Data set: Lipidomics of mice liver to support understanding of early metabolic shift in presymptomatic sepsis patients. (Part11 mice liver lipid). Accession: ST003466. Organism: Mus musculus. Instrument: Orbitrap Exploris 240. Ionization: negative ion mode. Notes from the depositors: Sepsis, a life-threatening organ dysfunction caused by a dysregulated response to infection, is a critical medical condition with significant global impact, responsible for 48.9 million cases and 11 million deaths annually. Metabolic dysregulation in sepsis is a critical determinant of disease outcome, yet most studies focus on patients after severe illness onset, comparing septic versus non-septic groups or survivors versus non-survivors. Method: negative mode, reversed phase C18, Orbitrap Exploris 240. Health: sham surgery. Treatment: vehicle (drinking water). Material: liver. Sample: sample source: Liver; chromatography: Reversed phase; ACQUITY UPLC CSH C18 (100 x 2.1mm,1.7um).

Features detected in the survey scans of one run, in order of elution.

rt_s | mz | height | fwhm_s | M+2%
45 | 380.949 | 1.1e5 | 3 | -
45 | 394.039 | 9.4e4 | 4 | -
45 | 564.830 | 9.2e4 | 68 | -
46 | 423.016 | 4.1e5 | 4 | -
46 | 431.027 | 3.2e5 | 4 | -
46 | 700.804 | 1.5e5 | 7 | -
46 | 232.764 | 1.5e5 | 13 | -
46 | 370.044 | 1.4e5 | 3 | -
46 | 356.923 | 1.2e5 | 20 | -
46 | 388.927 | 1.2e5 | 5 | -
47 | 367.918 | 2.5e5 | 5 | -
47 | 386.931 | 2.4e5 | 4 | -
47 | 517.318 | 1.4e5 | 2 | -
47 | 305.917 | 9.3e4 | 24 | -
47 | 446.845 | 9.2e4 | 10 | -
47 | 297.153 | 1.5e5 | 6 | -
47 | 632.817 | 1.4e5 | 22 | -
47 | 230.766 | 8.2e4 | 8 | -
48 | 321.904 | 1.3e5 | 17 | -
48 | 234.761 | 8.8e4 | 13 | -
49 | 499.306 | 2.3e5 | 3 | -
49 | 373.039 | 5.5e5 | 3 | -
49 | 451.016 | 2.0e5 | 3 | -
49 | 409.930 | 1.9e5 | 3 | -
49 | 415.086 | 1.5e5 | 3 | -
49 | 411.927 | 1.5e5 | 3 | -
49 | 419.959 | 1.2e5 | 3 | -
49 | 399.901 | 9.2e4 | 3 | -
51 | 459.040 | 3.4e5 | 7 | 20
51 | 461.001 | 2.8e5 | 3 | -
51 | 414.995 | 1.4e5 | 6 | -
51 | 535.019 | 1.2e5 | 3 | -
51 | 325.997 | 9.1e4 | 3 | -
52 | 619.289 | 1.2e5 | 3 | -
52 | 299.026 | 9.8e4 | 5 | -
53 | 479.029 | 2.8e5 | 3 | -
53 | 313.078 | 2.8e5 | 3 | -
53 | 473.054 | 2.7e5 | 3 | -
53 | 497.034 | 2.1e5 | 3 | -
53 | 441.937 | 1.9e5 | 3 | -
53 | 470.979 | 1.9e5 | 3 | -
53 | 460.950 | 1.9e5 | 3 | -
53 | 396.001 | 1.8e5 | 3 | -
53 | 401.052 | 1.6e5 | 3 | 73
53 | 445.059 | 1.5e5 | 3 | -
53 | 497.954 | 1.4e5 | 3 | -
53 | 297.047 | 1.4e5 | 5 | -
53 | 451.967 | 1.3e5 | 3 | -
53 | 445.977 | 1.3e5 | 3 | -
53 | 507.983 | 1.1e5 | 3 | -
53 | 421.226 | 1.1e5 | 4 | -
53 | 433.043 | 1.0e5 | 3 | -
53 | 442.024 | 1.5e5 | 3 | -
53 | 499.952 | 1.1e5 | 3 | -
53 | 205.840 | 1.0e5 | 16 | -
55 | 209.013 | 5.2e5 | 3 | -
55 | 433.956 | 4.5e5 | 3 | 44
55 | 423.927 | 2.1e5 | 3 | -
55 | 443.985 | 1.9e5 | 3 | -
55 | 425.925 | 1.7e5 | 3 | -
56 | 215.868 | 8.6e4 | 16 | -
57 | 562.315 | 2.1e5 | 4 | -
57 | 207.837 | 1.3e5 | 13 | -
58 | 483.312 | 1.8e5 | 3 | -
58 | 224.028 | 1.1e5 | 4 | -
58 | 225.025 | 9.3e4 | 4 | -
59 | 479.029 | 1.4e5 | 5 | -
59 | 680.318 | 5.6e5 | 3 | -
59 | 602.302 | 1.9e5 | 4 | -
59 | 501.100 | 1.5e5 | 5 | -
59 | 728.302 | 1.4e5 | 3 | -
59 | 748.305 | 1.3e5 | 3 | -
59 | 552.310 | 1.2e5 | 4 | -
59 | 313.054 | 9.1e4 | 5 | -
59 | 696.292 | 9.0e4 | 3 | -
59 | 726.311 | 8.7e4 | 4 | -
60 | 810.276 | 2.8e5 | 4 | -
60 | 664.292 | 1.9e5 | 3 | -
60 | 872.246 | 1.6e5 | 3 | -
60 | 940.234 | 1.3e5 | 3 | -
60 | 878.263 | 1.1e5 | 3 | -
61 | 489.050 | 3.4e5 | 3 | -
61 | 313.078 | 3.4e5 | 3 | -
62 | 640.247 | 4.8e5 | 3 | -
62 | 722.222 | 4.0e5 | 3 | -
62 | 494.245 | 2.7e5 | 10 | -
62 | 622.245 | 2.0e5 | 3 | -
62 | 660.253 | 1.9e5 | 3 | -
62 | 790.210 | 1.7e5 | 3 | -
62 | 852.181 | 1.7e5 | 4 | -
62 | 306.937 | 1.7e5 | 13 | -
62 | 784.194 | 1.6e5 | 3 | -
62 | 638.258 | 1.4e5 | 3 | -
62 | 271.007 | 1.4e5 | 13 | -
62 | 208.977 | 1.4e5 | 9 | -
62 | 565.011 | 1.3e5 | 4 | -
62 | 738.194 | 1.0e5 | 3 | -
62 | 343.994 | 1.0e5 | 9 | -
62 | 295.228 | 8.8e4 | 3 | -
62 | 293.212 | 8.3e4 | 3 | -
62 | 366.911 | 8.1e4 | 5 | -
63 | 656.318 | 3.8e5 | 3 | -
63 | 718.288 | 3.6e5 | 4 | -
63 | 523.968 | 2.0e5 | 3 | -
63 | 786.275 | 1.4e5 | 5 | -
63 | 608.239 | 9.5e4 | 3 | -
63 | 435.082 | 3.8e5 | 3 | -
63 | 231.932 | 1.1e5 | 13 | -
63 | 274.960 | 1.0e5 | 8 | -
64 | 203.087 | 4.7e5 | 5 | -
64 | 538.315 | 3.8e5 | 4 | -
64 | 762.275 | 3.4e5 | 3 | -
64 | 571.053 | 2.5e5 | 3 | -
64 | 616.292 | 2.0e5 | 3 | -
64 | 201.071 | 1.9e5 | 5 | -
64 | 519.078 | 1.9e5 | 3 | -
64 | 700.305 | 1.6e5 | 3 | -
64 | 203.074 | 1.6e5 | 5 | -
64 | 530.024 | 1.5e5 | 3 | -
64 | 892.232 | 9.8e4 | 3 | -
64 | 227.494 | 9.4e4 | 6 | -
64 | 678.311 | 8.9e4 | 5 | -
64 | 246.965 | 8.8e4 | 11 | -
64 | 694.288 | 5.4e5 | 4 | -
64 | 373.045 | 4.7e5 | 3 | 22
64 | 571.973 | 4.7e5 | 3 | 50
64 | 828.112 | 4.4e5 | 3 | -
64 | 582.002 | 4.3e5 | 3 | 29
64 | 547.073 | 4.0e5 | 3 | -
64 | 475.071 | 3.2e5 | 3 | 68
64 | 525.987 | 2.4e5 | 3 | -
64 | 560.982 | 2.2e5 | 3 | -
64 | 470.020 | 2.1e5 | 3 | -
64 | 515.957 | 2.1e5 | 3 | -
64 | 554.302 | 2.0e5 | 3 | -
64 | 519.995 | 1.9e5 | 3 | -
64 | 558.982 | 1.8e5 | 3 | -
64 | 559.982 | 1.8e5 | 3 | -
64 | 471.019 | 1.6e5 | 3 | -
64 | 534.968 | 1.5e5 | 3 | -
64 | 824.246 | 1.4e5 | 3 | -
64 | 557.982 | 1.4e5 | 3 | -
64 | 595.096 | 1.1e5 | 3 | -
64 | 475.053 | 1.1e5 | 5 | -
64 | 516.045 | 1.0e5 | 3 | -
64 | 760.195 | 9.7e4 | 3 | -
64 | 508.816 | 9.2e4 | 18 | -
64 | 714.192 | 9.0e4 | 5 | -
65 | 630.235 | 4.3e5 | 3 | -
65 | 221.155 | 3.8e5 | 3 | -
65 | 568.265 | 3.1e5 | 3 | -
65 | 698.224 | 2.2e5 | 3 | -
65 | 544.997 | 2.0e5 | 3 | -
65 | 616.248 | 1.8e5 | 3 | -
65 | 507.938 | 1.5e5 | 5 | -
65 | 830.263 | 1.1e5 | 4 | -
65 | 636.254 | 9.8e4 | 3 | -
66 | 535.019 | 3.4e5 | 4 | 25
66 | 450.262 | 1.9e5 | 2 | -
66 | 212.911 | 9.2e4 | 30 | -
67 | 526.293 | 2.1e5 | 2 | -
67 | 544.265 | 9.3e4 | 5 | -
68 | 533.059 | 1.6e5 | 5 | 20
68 | 528.273 | 1.4e5 | 3 | -
70 | 609.038 | 2.8e5 | 3 | 34
70 | 590.346 | 2.8e5 | 4 | -
72 | 563.033 | 1.2e5 | 3 | -
73 | 446.385 | 2.2e5 | 3 | -
74 | 526.294 | 1.0e5 | 4 | -
74 | 255.822 | 9.2e4 | 36 | -
74 | 502.294 | 8.4e4 | 3 | -
75 | 507.975 | 1.4e5 | 3 | 48
75 | 283.031 | 1.1e5 | 3 | -
76 | 205.840 | 1.2e5 | 13 | -
76 | 215.868 | 8.8e4 | 17 | -
77 | 473.283 | 2.0e5 | 4 | -
78 | 257.819 | 9.5e4 | 28 | -
79 | 489.260 | 1.8e5 | 3 | -
80 | 624.351 | 1.3e5 | 3 | -
80 | 634.334 | 1.2e5 | 4 | -
80 | 500.073 | 1.0e5 | 2 | -
80 | 289.938 | 8.5e4 | 5 | -
80 | 1035.662 | 5.3e5 | 3 | -
80 | 297.047 | 5.1e5 | 5 | 13
80 | 530.302 | 4.5e5 | 4 | 28
80 | 346.018 | 4.4e5 | 6 | -
80 | 373.045 | 3.8e5 | 3 | -
80 | 521.991 | 2.8e5 | 5 | 56
80 | 532.019 | 2.7e5 | 3 | -
80 | 204.974 | 2.5e5 | 19 | -
80 | 579.062 | 2.3e5 | 3 | -
80 | 551.983 | 2.0e5 | 3 | -
80 | 499.072 | 1.9e5 | 3 | -
80 | 1103.650 | 1.8e5 | 3 | -
80 | 557.320 | 1.6e5 | 3 | -
80 | 1165.620 | 1.5e5 | 3 | -
80 | 436.060 | 1.5e5 | 3 | -
80 | 728.247 | 1.4e5 | 3 | -
80 | 624.292 | 1.4e5 | 4 | -
80 | 676.245 | 1.3e5 | 4 | -
